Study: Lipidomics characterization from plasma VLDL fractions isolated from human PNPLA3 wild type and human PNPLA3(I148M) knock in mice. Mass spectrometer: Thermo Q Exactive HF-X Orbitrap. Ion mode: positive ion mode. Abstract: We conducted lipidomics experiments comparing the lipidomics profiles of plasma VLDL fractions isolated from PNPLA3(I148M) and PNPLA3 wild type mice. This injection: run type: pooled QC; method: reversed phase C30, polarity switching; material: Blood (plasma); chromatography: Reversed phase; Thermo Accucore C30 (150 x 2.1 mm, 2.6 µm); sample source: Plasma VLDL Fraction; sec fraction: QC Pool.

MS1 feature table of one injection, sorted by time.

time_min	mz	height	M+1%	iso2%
21.55	724.604	3.5e6	-	-
21.57	369.351	3.0e6	28	-
21.57	688.603	1.9e6	54	-
21.61	926.817	1.1e7	64	-
21.61	907.772	2.8e6	58	20
21.61	723.659	2.1e6	52	13
21.62	902.817	5.6e7	65	23
21.62	973.854	2.9e6	66	24
21.63	603.534	1.4e6	38	-
21.63	219.446	1.0e6	-	-
21.63	919.844	8.9e5	48	-
21.63	219.453	7.4e5	-	-
21.64	876.801	1.7e8	62	20
21.64	947.838	1.1e7	59	22
21.64	881.756	8.0e6	63	25
21.64	900.801	5.1e6	65	-
21.64	231.109	3.6e6	-	-
21.64	219.195	1.7e6	22	-
21.64	219.202	1.2e6	22	-
21.65	944.844	7.1e5	54	-
21.66	897.731	8.5e5	75	-
21.66	932.828	7.4e5	62	-
21.67	577.518	2.1e6	39	-
21.67	880.813	1.4e6	-	-
21.67	268.014	7.8e5	-	-
21.67	928.831	1.2e7	68	25
21.68	850.785	4.1e7	65	19
21.68	855.741	2.4e6	59	21
21.69	921.821	2.7e6	58	20
21.74	714.618	3.6e7	57	15
21.74	369.351	2.9e7	29	4
21.74	824.770	1.0e7	57	17
21.74	719.573	8.3e5	46	-
21.76	954.847	1.1e6	81	43
21.87	890.817	3.1e6	70	20
21.91	864.801	2.0e6	59	-
21.91	728.634	9.1e5	44	-
21.91	383.367	7.3e5	-	-
21.96	916.832	9.6e5	65	-
21.96	226.180	7.7e5	-	-
